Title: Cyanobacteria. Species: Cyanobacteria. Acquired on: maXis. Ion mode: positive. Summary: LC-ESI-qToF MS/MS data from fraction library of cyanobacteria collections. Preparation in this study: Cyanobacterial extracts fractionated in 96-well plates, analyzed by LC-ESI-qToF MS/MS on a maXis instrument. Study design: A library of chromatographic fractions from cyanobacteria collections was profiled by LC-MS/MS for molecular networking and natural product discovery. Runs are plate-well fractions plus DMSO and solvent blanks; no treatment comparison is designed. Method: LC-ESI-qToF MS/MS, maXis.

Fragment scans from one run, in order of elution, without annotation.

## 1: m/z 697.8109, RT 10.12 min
#;Product m/z;Abund
1;158.9641;13
2;226.9521;16
3;294.9399;12
4;360.3215;100
5;361.3227;28
6;362.9167;12
7;430.9077;15
8;504.8273;12
9;518.8716;11
10;560.4984;14

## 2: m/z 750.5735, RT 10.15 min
#;Product m/z;Abund
1;494.5686;4
2;653.3094;4
3;693.3553;6
4;709.3786;100
5;710.3834;44
6;711.3813;40
7;712.3800;25
8;713.3862;5
9;746.8522;4
10;747.8705;4

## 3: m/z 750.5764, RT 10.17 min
#;Product m/z;Abund
1;226.9456;4
2;414.2682;4
3;693.3482;8
4;696.3495;5
5;709.3799;100
6;709.4936;4
7;710.3851;53
8;711.3787;50
9;712.3798;28
10;713.3816;9

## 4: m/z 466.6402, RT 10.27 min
#;Product m/z;Abund
1;226.9590;100
2;242.2817;84
3;339.0652;52
4;372.1569;64
5;423.3105;74
6;427.2825;93
7;464.2975;57

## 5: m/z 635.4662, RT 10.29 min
#;Product m/z;Abund
1;226.9516;84
2;362.9242;100
3;430.9151;83
4;461.2298;31
5;498.9063;30
6;533.2631;43
7;561.2888;99
8;562.2803;34
9;563.2941;70
10;564.2985;31

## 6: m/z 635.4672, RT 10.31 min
#;Product m/z;Abund
1;158.9634;24
2;226.9507;57
3;362.9266;33
4;430.9133;39
5;460.2280;21
6;533.2565;29
7;561.2849;100
8;562.2867;64
9;563.2990;22
10;607.2867;27

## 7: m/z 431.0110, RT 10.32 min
#;Product m/z;Abund
1;95.0830;8
2;109.0972;8
3;149.0942;9
4;158.9624;21
5;184.8900;12
6;226.9512;100
7;311.2926;9
8;411.3627;8
9;428.3166;8
10;428.7284;9

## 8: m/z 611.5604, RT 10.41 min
#;Product m/z;Abund
1;184.8925;71
2;214.1523;70
3;226.9483;71
4;277.1864;64
5;284.2293;63
6;336.9371;71
7;359.2253;64
8;609.0942;68
9;609.4055;100
10;609.9808;67

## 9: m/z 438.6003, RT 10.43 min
#;Product m/z;Abund
1;100.0727;54
2;132.8590;56
3;242.2843;50
4;265.2749;42
5;304.7050;44
6;371.1638;100
7;397.2392;44
8;408.7060;42
9;430.0470;44
10;436.2750;47

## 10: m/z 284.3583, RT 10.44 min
#;Product m/z;Abund
1;112.9713;75
2;158.9577;85
3;159.8873;89
4;192.8712;74
5;201.0637;87
6;228.2330;81
7;240.8624;68
8;243.0320;70
9;247.2562;100
10;266.2837;79

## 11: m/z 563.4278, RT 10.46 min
#;Product m/z;Abund
1;158.9635;42
2;226.9535;73
3;362.9249;72
4;430.9128;54
5;433.2007;55
6;435.2509;69
7;447.2158;45
8;462.2369;44
9;535.2706;38
10;535.3046;100

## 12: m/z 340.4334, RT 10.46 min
#;Product m/z;Abund
1;97.0917;18
2;100.0787;14
3;125.0935;15
4;142.1250;19
5;214.8516;14
6;233.2306;23
7;247.2469;13
8;321.3134;17
9;322.3182;16
10;338.3414;100

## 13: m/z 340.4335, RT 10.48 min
#;Product m/z;Abund
1;107.0824;27
2;136.0152;18
3;156.1385;17
4;169.0835;23
5;176.8628;19
6;257.2326;19
7;264.9743;17
8;269.8384;18
9;321.3163;24
10;338.3416;100

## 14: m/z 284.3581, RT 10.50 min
#;Product m/z;Abund
1;73.9395;79
2;88.0343;82
3;126.1241;86
4;149.1284;75
5;163.2107;75
6;216.9288;86
7;217.0480;100
8;245.1433;91
9;282.0905;82
10;282.2175;82

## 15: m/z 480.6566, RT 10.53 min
#;Product m/z;Abund
1;184.8844;51
2;211.1956;70
3;256.3013;62
4;298.0046;57
5;359.8441;55
6;377.2106;58
7;424.2083;67
8;441.2947;100
9;478.2887;58
10;478.5237;53

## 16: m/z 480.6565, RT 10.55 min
#;Product m/z;Abund
1;153.0979;93
2;173.1488;82
3;240.2581;93
4;343.2188;79
5;350.1837;75
6;385.2370;95
7;437.3447;100
8;442.2982;79
9;478.2805;77
10;478.5198;98

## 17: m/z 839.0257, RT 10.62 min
#;Product m/z;Abund
1;226.9508;100
2;243.9421;18
3;319.1971;13
4;362.9292;33
5;430.9143;42
6;566.8891;21
7;567.8953;17
8;702.8600;59
9;770.8440;17
10;837.5055;13

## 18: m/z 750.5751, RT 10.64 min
#;Product m/z;Abund
1;693.3470;5
2;695.3507;2
3;709.3810;100
4;710.3835;43
5;711.3806;50
6;712.3828;21
7;713.3829;4

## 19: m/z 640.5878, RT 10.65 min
#;Product m/z;Abund
1;135.0516;73
2;158.9657;81
3;283.2562;75
4;329.2499;86
5;369.1511;80
6;371.1700;78
7;396.9031;92
8;576.3668;80
9;606.8826;95
10;632.9988;100

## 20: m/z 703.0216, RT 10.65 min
#;Product m/z;Abund
1;158.9652;23
2;226.9546;30
3;277.1919;13
4;345.1606;16
5;362.9260;26
6;430.9123;100
7;498.8973;13
8;566.8882;26
9;567.8887;14
10;634.8748;14

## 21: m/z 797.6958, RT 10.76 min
#;Product m/z;Abund
1;158.9647;25
2;226.9509;28
3;252.8751;27
4;336.2676;15
5;494.5646;15
6;519.2911;100
7;521.3123;19
8;592.8093;16
9;695.1620;15
10;795.5471;18

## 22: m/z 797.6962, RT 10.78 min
#;Product m/z;Abund
1;158.9619;17
2;226.9522;52
3;243.0764;15
4;325.8907;15
5;430.9240;26
6;519.2888;100
7;520.2949;23
8;521.2927;15
9;637.4179;20
10;795.5050;14

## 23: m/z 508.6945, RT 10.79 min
#;Product m/z;Abund
1;107.0826;35
2;226.9522;54
3;256.2974;44
4;284.3343;39
5;371.1623;45
6;426.9269;33
7;439.1537;64
8;440.1755;37
9;471.0941;38
10;506.5627;100

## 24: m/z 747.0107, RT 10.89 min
#;Product m/z;Abund
1;226.9505;3
2;294.9358;3
3;351.0747;2
4;653.3141;2
5;693.3445;4
6;694.3520;3
7;695.3538;2
8;709.3787;100
9;710.3839;32
10;711.3813;12

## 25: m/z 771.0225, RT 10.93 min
#;Product m/z;Abund
1;127.0421;12
2;158.9642;15
3;226.9521;100
4;362.9224;11
5;424.2754;12
6;430.9121;53
7;473.0713;12
8;498.8984;46
9;566.8891;26
10;634.8776;26

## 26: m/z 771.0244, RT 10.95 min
#;Product m/z;Abund
1;158.9664;28
2;226.9503;100
3;276.1677;10
4;329.2619;11
5;362.9253;38
6;430.9107;36
7;495.3279;10
8;498.9062;39
9;566.8907;20
10;634.8692;15

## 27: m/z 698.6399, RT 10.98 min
#;Product m/z;Abund
1;218.9254;9
2;226.9515;100
3;353.8878;10
4;362.9251;18
5;430.9158;42
6;498.8987;24
7;566.8842;15
8;629.5905;16
9;634.8859;8
10;651.5635;9

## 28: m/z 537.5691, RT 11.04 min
#;Product m/z;Abund
1;128.9509;53
2;226.9511;60
3;336.9330;72
4;343.2819;53
5;461.0938;57
6;492.5399;100
7;495.8094;56
8;500.2719;62
9;502.2989;64
10;534.3299;57

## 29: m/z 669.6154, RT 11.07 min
#;Product m/z;Abund
1;158.9613;40
2;226.9524;100
3;294.9337;28
4;362.9277;66
5;430.9107;90
6;498.9053;43
7;499.9027;33
8;537.4466;31
9;667.4834;32
10;667.5439;27

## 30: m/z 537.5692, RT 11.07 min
#;Product m/z;Abund
1;185.8927;45
2;200.9513;55
3;251.8239;70
4;284.2942;82
5;284.3240;49
6;336.9267;43
7;493.5526;100
8;502.5487;48
9;534.5535;53
10;535.6001;78

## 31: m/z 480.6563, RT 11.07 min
#;Product m/z;Abund
1;110.0325;75
2;169.0940;88
3;226.9551;70
4;242.9273;70
5;254.2862;73
6;441.2924;90
7;442.2961;69
8;447.2498;76
9;463.5109;66
10;478.4927;100

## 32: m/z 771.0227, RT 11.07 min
#;Product m/z;Abund
1;226.9507;100
2;228.9618;10
3;362.9245;35
4;430.9149;14
5;498.9043;20
6;566.8885;17
7;634.8743;33
8;635.8711;10
9;636.8825;10
10;702.8655;11

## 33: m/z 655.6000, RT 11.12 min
#;Product m/z;Abund
1;158.9632;65
2;231.0467;71
3;243.1660;100
4;284.8239;72
5;430.9150;65
6;451.9238;74
7;453.1814;65
8;597.3866;71
9;652.5100;74
10;653.4964;97

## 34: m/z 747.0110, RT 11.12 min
#;Product m/z;Abund
1;200.9514;7
2;226.9508;12
3;430.9118;9
4;472.8991;6
5;494.5616;7
6;540.8866;7
7;693.3437;7
8;709.3790;100
9;710.3798;35
10;711.3740;20

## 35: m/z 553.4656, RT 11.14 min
#;Product m/z;Abund
1;441.2134;11
2;497.2784;100
3;498.2823;25
4;499.2857;7
5;500.2849;4
6;550.4808;8
7;550.6242;5
8;551.3917;3
9;551.4843;5
10;551.6303;5

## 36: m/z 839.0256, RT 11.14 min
#;Product m/z;Abund
1;158.9657;13
2;226.9511;100
3;362.9266;13
4;430.9135;10
5;566.8942;21
6;567.8868;11
7;634.8828;9
8;702.8607;31
9;772.4803;10
10;810.5197;8

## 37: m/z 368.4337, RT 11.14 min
#;Product m/z;Abund
1;96.9215;16
2;124.0391;20
3;222.1104;16
4;282.3153;100
5;283.3199;29
6;326.3444;34
7;327.3428;19
8;350.2849;15
9;354.7528;18
10;366.3759;25

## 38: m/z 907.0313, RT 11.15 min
#;Product m/z;Abund
1;158.9621;20
2;226.9510;100
3;294.9392;15
4;362.9222;21
5;430.9153;28
6;498.9028;12
7;549.2891;11
8;566.8986;18
9;634.8756;25
10;770.8498;12

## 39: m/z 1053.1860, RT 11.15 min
#;Product m/z;Abund
1;146.1357;10
2;158.9619;12
3;226.9526;53
4;362.9272;10
5;430.9065;21
6;522.5940;100
7;523.6002;26
8;566.8858;14
9;617.1315;8
10;881.3840;8

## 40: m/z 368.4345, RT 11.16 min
#;Product m/z;Abund
1;170.1515;15
2;252.8743;22
3;254.8750;15
4;282.1809;17
5;282.3139;100
6;283.3210;27
7;325.3304;16
8;326.3421;91
9;327.3409;18
10;328.3520;18

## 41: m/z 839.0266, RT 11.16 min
#;Product m/z;Abund
1;158.9681;14
2;226.9498;100
3;235.1326;8
4;401.9378;8
5;430.9153;15
6;566.8931;24
7;567.8969;7
8;634.8733;8
9;702.8669;21
10;770.8684;10

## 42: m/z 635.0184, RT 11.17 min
#;Product m/z;Abund
1;142.0207;9
2;158.9632;49
3;226.9523;100
4;227.9549;8
5;362.9246;40
6;430.9137;41
7;482.5288;12
8;498.8952;26
9;548.6176;9
10;633.4265;19

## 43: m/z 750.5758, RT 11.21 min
#;Product m/z;Abund
1;226.9501;23
2;474.3557;9
3;709.3797;100
4;710.3830;48
5;711.3765;36
6;712.3834;32
7;746.8422;20
8;747.1753;9
9;747.5022;12
10;747.8409;26

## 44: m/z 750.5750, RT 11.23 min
#;Product m/z;Abund
1;226.9537;23
2;362.9282;12
3;521.4208;12
4;709.3793;100
5;710.3846;81
6;711.3824;71
7;712.3802;26
8;746.8566;20
9;747.8532;18
10;748.5031;11

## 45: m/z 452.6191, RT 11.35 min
#;Product m/z;Abund
1;123.1101;73
2;190.9810;88
3;226.2483;79
4;257.2936;79
5;259.0327;94
6;362.9239;79
7;371.8324;100
8;449.2044;92
9;449.3505;85
10;450.7469;81

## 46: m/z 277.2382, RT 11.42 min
#;Product m/z;Abund
1;177.8484;61
2;179.9642;80
3;180.1377;81
4;235.9904;100
5;275.1657;59
6;275.2387;64

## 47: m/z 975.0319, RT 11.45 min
#;Product m/z;Abund
1;158.9632;12
2;226.9518;100
3;362.9249;37
4;430.9111;32
5;494.5633;54
6;495.5670;34
7;702.8596;16
8;770.8448;16
9;838.8466;17
10;906.8237;15

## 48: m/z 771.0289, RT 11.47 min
#;Product m/z;Abund
1;158.9639;36
2;226.9514;100
3;252.1693;10
4;362.9227;32
5;389.3811;10
6;430.9160;29
7;498.9000;48
8;566.8879;20
9;603.3641;12
10;634.8795;21

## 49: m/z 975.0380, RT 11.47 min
#;Product m/z;Abund
1;226.9508;53
2;362.9256;20
3;430.9113;51
4;494.5665;100
5;495.5677;35
6;496.5682;17
7;498.8997;22
8;702.8567;37
9;838.8379;34
10;906.8354;15

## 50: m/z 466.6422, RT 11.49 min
#;Product m/z;Abund
1;158.9625;100
2;159.9642;48
3;226.9502;98
4;238.2033;53
5;240.1573;54
6;270.3199;54
7;287.2710;52
8;390.0755;50
9;464.5103;89
10;464.7430;64

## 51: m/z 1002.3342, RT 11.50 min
#;Product m/z;Abund
1;226.9492;30
2;365.2930;9
3;388.8441;8
4;430.9155;20
5;469.3321;14
6;494.5614;18
7;498.8972;11
8;522.5970;100
9;523.6000;45
10;524.6008;20

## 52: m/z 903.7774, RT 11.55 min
#;Product m/z;Abund
1;226.9501;100
2;362.9237;16
3;430.9099;31
4;494.5650;21
5;498.9028;20
6;566.8956;17
7;575.2648;12
8;634.8770;17
9;702.8596;19
10;770.8467;20

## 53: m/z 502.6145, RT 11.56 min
#;Product m/z;Abund
1;186.7730;37
2;226.9472;100
3;227.9551;36
4;254.2863;39
5;315.2671;42
6;320.8639;60
7;328.1855;35
8;362.9263;70
9;500.0253;36
10;500.5178;50

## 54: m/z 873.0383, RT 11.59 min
#;Product m/z;Abund
1;226.9501;100
2;232.1673;11
3;358.9426;11
4;362.9250;18
5;430.9113;24
6;461.3656;10
7;472.8888;10
8;566.8853;24
9;702.8630;11
10;868.3135;14

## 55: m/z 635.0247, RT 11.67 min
#;Product m/z;Abund
1;158.9635;50
2;226.9508;100
3;294.9385;14
4;362.9241;63
5;363.9293;13
6;430.9153;61
7;482.5248;13
8;498.9013;13
9;632.5125;13
10;632.5785;13

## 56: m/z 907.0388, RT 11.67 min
#;Product m/z;Abund
1;226.9511;100
2;227.9543;14
3;362.9294;25
4;430.9173;25
5;498.9040;16
6;566.8842;28
7;634.8801;17
8;702.8647;14
9;770.9053;15
10;904.5844;16

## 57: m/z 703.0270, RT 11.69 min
#;Product m/z;Abund
1;158.9635;25
2;226.9517;75
3;362.9274;30
4;430.9128;100
5;431.9181;13
6;498.9059;17
7;499.9024;12
8;566.8904;17
9;698.9860;11
10;699.4864;25

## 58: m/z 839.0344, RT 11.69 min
#;Product m/z;Abund
1;226.9508;100
2;362.9248;58
3;430.9147;43
4;566.8870;40
5;634.8700;11
6;702.8630;30
7;702.9729;9
8;704.8715;9
9;770.8475;10
10;835.0522;8

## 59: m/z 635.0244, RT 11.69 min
#;Product m/z;Abund
1;158.9642;61
2;226.9489;100
3;362.9250;71
4;364.9245;18
5;430.9163;69
6;482.5219;13
7;497.3167;12
8;498.8960;35
9;524.3730;13
10;632.5054;21

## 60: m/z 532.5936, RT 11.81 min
#;Product m/z;Abund
1;130.1183;20
2;158.9630;27
3;226.9508;100
4;259.9182;20
5;263.1230;24
6;495.3447;20
7;529.3738;20
8;530.3404;20
9;530.4540;22
10;530.5294;70

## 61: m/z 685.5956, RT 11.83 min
#;Product m/z;Abund
1;226.9521;100

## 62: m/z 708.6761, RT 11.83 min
#;Product m/z;Abund
1;158.9650;18
2;226.9478;27
3;439.1995;37
4;495.2659;100
5;496.2642;26
6;551.3257;49
7;552.3276;28
8;663.4540;79
9;664.4556;43
10;705.8044;16

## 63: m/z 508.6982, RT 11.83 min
#;Product m/z;Abund
1;110.8971;61
2;141.1670;62
3;158.9592;54
4;294.9294;60
5;440.7929;70
6;466.5125;71
7;492.4770;89
8;502.5704;56
9;505.3084;57
10;506.5335;100

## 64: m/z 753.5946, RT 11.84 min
#;Product m/z;Abund
1;94.0644;13
2;158.9675;12
3;210.9165;13
4;226.9490;26
5;685.4330;100
6;686.4345;44
7;709.3785;30
8;710.3780;26
9;711.3810;24
10;712.3869;20

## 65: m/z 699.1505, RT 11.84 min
#;Product m/z;Abund
1;158.9643;14
2;226.9505;100
3;311.2932;10
4;362.9254;18
5;430.9134;40
6;498.8993;18
7;566.8903;34
8;611.9214;7
9;634.8696;12
10;651.5607;13

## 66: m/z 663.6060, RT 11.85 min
#;Product m/z;Abund
1;147.0444;51
2;226.9498;26
3;383.1407;30
4;439.1982;98
5;440.2079;39
6;495.2662;100
7;496.2685;72
8;551.3315;38
9;607.3946;33
10;608.3896;24

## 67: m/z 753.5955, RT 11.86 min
#;Product m/z;Abund
1;158.9636;6
2;226.9522;10
3;683.4813;8
4;685.4343;100
5;686.4390;60
6;687.4412;13
7;709.3732;11
8;710.3786;8
9;711.3869;19
10;712.3798;7

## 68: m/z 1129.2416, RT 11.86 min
#;Product m/z;Abund
1;226.9541;9
2;430.9089;5
3;466.5321;100
4;467.5349;27
5;468.5365;13
6;566.8896;5
7;664.4526;5
8;685.4368;10
9;990.7524;4
10;993.1212;4

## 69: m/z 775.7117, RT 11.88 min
#;Product m/z;Abund
1;118.0885;30
2;118.1222;61
3;226.9532;43
4;227.0018;30
5;362.9432;30
6;371.1630;37
7;497.3084;53
8;519.2949;100
9;520.2989;51
10;551.3285;33

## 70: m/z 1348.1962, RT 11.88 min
#;Product m/z;Abund
1;226.9529;9
2;241.0627;5
3;683.4908;13
4;685.3603;5
5;685.4374;100
6;686.4387;41
7;687.4434;8
8;688.4382;4
9;1178.7806;6
10;1345.9082;5

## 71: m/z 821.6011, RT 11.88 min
#;Product m/z;Abund
1;158.9639;15
2;161.1080;22
3;162.1254;12
4;226.9517;13
5;488.3269;12
6;683.4827;20
7;684.4863;12
8;685.4358;100
9;686.4404;43
10;687.4420;19

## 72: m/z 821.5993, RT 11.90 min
#;Product m/z;Abund
1;157.0948;25
2;161.1103;18
3;226.9549;21
4;683.4892;19
5;684.4871;16
6;685.4312;100
7;686.4362;31
8;687.4389;27
9;819.5486;12
10;821.5966;16

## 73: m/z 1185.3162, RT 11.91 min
#;Product m/z;Abund
1;226.9524;18
2;268.9679;9
3;362.9286;12
4;430.9133;12
5;522.5964;100
6;523.4448;10
7;523.5981;87
8;525.5956;11
9;706.7668;14
10;1169.6875;9

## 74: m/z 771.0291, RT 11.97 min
#;Product m/z;Abund
1;108.0766;17
2;158.9678;23
3;225.1410;9
4;226.9511;100
5;362.9216;45
6;430.9130;51
7;431.9213;8
8;498.9010;49
9;500.9102;11
10;566.8879;19

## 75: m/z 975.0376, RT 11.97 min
#;Product m/z;Abund
1;158.9653;16
2;226.9508;100
3;362.9266;35
4;430.9100;31
5;494.5522;11
6;495.5558;14
7;566.8920;17
8;702.8694;20
9;770.8463;23
10;838.8346;15

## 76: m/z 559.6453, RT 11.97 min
#;Product m/z;Abund
1;135.0787;71
2;177.1452;74
3;218.9240;68
4;270.3112;81
5;393.2076;69
6;420.8803;69
7;517.5151;68
8;524.3658;68
9;556.3402;87
10;557.4689;100

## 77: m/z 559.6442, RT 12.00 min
#;Product m/z;Abund
1;153.1612;32
2;158.9649;30
3;216.9384;36
4;226.9512;100
5;282.3126;37
6;498.5394;37
7;522.3083;35
8;524.3748;34
9;556.4716;51
10;557.5328;34

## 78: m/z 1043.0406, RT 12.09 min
#;Product m/z;Abund
1;158.9633;13
2;226.9504;100
3;294.9359;16
4;362.9259;60
5;430.9130;35
6;455.2524;12
7;495.5704;13
8;498.8936;14
9;770.8461;17
10;906.8225;22

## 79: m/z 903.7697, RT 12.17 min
#;Product m/z;Abund
1;158.9604;15
2;226.9505;100
3;362.9262;39
4;430.9129;19
5;498.9020;14
6;520.2407;13
7;566.8900;28
8;634.8700;20
9;702.8636;18
10;770.8503;17

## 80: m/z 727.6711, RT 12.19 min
#;Product m/z;Abund
1;174.9409;5
2;226.9483;11
3;420.8328;3
4;430.9122;3
5;660.7977;5
6;679.2759;3
7;685.4346;100
8;686.4393;68
9;687.4447;16
10;703.4593;5

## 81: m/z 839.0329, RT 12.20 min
#;Product m/z;Abund
1;158.9649;21
2;226.9507;100
3;228.9546;9
4;362.9225;18
5;430.9153;29
6;498.9036;11
7;566.8870;59
8;634.8738;17
9;702.8608;41
10;770.8430;15

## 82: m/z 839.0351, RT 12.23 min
#;Product m/z;Abund
1;158.9633;10
2;226.9520;100
3;362.9283;21
4;430.9113;22
5;498.8991;20
6;566.8899;32
7;634.8792;20
8;702.8621;28
9;703.8671;11
10;770.8398;12

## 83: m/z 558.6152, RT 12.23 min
#;Product m/z;Abund
1;218.9333;49
2;226.9539;100
3;284.9087;48
4;329.1533;62
5;340.3506;57
6;498.8975;51
7;516.5052;66
8;526.3293;52
9;538.5134;77
10;555.8646;56

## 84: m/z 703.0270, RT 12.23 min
#;Product m/z;Abund
1;158.9622;34
2;226.9512;100
3;362.9284;41
4;430.9143;86
5;431.9154;21
6;498.9001;31
7;566.8824;21
8;643.5696;9
9;699.4826;13
10;701.4025;11

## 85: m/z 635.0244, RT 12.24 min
#;Product m/z;Abund
1;158.9636;67
2;226.9495;100
3;294.9402;17
4;362.9260;70
5;430.9140;63
6;432.9105;11
7;482.5258;10
8;498.9026;24
9;633.4150;31
10;633.5151;11

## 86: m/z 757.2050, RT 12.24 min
#;Product m/z;Abund
1;158.9636;72
2;226.9527;100
3;362.9261;55
4;430.9080;52
5;539.3543;44
6;541.8246;38
7;624.8442;60
8;686.4302;46
9;714.3870;39
10;755.5908;41

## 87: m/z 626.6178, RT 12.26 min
#;Product m/z;Abund
1;103.9851;9
2;158.9614;11
3;226.9540;18
4;340.3582;14
5;558.4836;100
6;559.4871;42
7;560.4899;21
8;561.4992;18
9;624.6248;12
10;624.6373;13

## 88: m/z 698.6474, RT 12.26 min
#;Product m/z;Abund
1;226.9521;100
2;294.9403;32
3;311.2879;11
4;362.9272;17
5;430.9146;48
6;431.2838;11
7;559.4818;34
8;566.8931;46
9;630.5891;12
10;634.8825;12

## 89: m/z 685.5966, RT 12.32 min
#;Product m/z;Abund
1;226.9554;100
2;356.0729;43
3;362.9264;48
4;453.3035;50
5;565.4034;44
6;565.8387;44
7;676.2474;43
8;683.4348;50
9;683.4911;72
10;683.5566;44

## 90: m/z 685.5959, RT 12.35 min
#;Product m/z;Abund
1;157.0982;41
2;294.9453;63
3;359.2262;43
4;362.9320;59
5;447.9017;38
6;524.8373;38
7;682.4968;44
8;683.4240;100
9;683.4752;43
10;683.8409;41

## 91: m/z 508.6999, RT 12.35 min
#;Product m/z;Abund
1;133.0829;62
2;256.3019;60
3;284.3311;93
4;318.8069;75
5;371.1662;92
6;404.1384;62
7;439.1434;100
8;440.1455;62
9;464.5193;68
10;506.5665;81

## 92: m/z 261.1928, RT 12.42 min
#;Product m/z;Abund
1;174.1089;66
2;188.9778;67
3;219.1049;72
4;231.9096;75
5;232.1308;77
6;241.0330;63
7;259.0228;64
8;259.1120;59
9;259.1509;55
10;259.2790;100

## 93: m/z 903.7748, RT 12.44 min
#;Product m/z;Abund
1;158.9629;28
2;226.9502;100
3;362.9255;26
4;430.9156;33
5;566.8879;29
6;575.2654;29
7;634.8750;42
8;661.2980;37
9;702.8651;35
10;770.8481;42

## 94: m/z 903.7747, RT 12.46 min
#;Product m/z;Abund
1;226.9516;100
2;294.9398;18
3;362.9252;44
4;430.9087;26
5;498.9005;28
6;575.2656;34
7;661.3023;30
8;662.2983;22
9;702.8693;37
10;838.8483;20

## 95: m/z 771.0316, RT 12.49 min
#;Product m/z;Abund
1;158.9645;35
2;226.9523;100
3;294.9390;10
4;362.9260;23
5;430.9148;33
6;498.9023;42
7;566.8874;36
8;566.9475;9
9;634.8835;18
10;768.7498;9

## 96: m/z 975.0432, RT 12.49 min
#;Product m/z;Abund
1;226.9515;100
2;294.9394;17
3;362.9245;32
4;430.9213;20
5;466.5327;20
6;498.9036;19
7;702.8676;29
8;770.8591;26
9;771.8508;14
10;838.8444;19

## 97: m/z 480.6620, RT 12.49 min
#;Product m/z;Abund
1;184.8939;73
2;226.9949;74
3;255.2939;69
4;263.1194;59
5;360.6874;64
6;412.0045;70
7;439.1446;58
8;461.9700;71
9;478.3197;59
10;478.5255;100

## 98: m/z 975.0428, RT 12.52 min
#;Product m/z;Abund
1;227.0033;100
2;363.0109;38
3;431.0124;25
4;432.0156;11
5;567.0211;12
6;635.0177;17
7;703.0262;23
8;704.0317;16
9;771.0297;22
10;839.0368;26
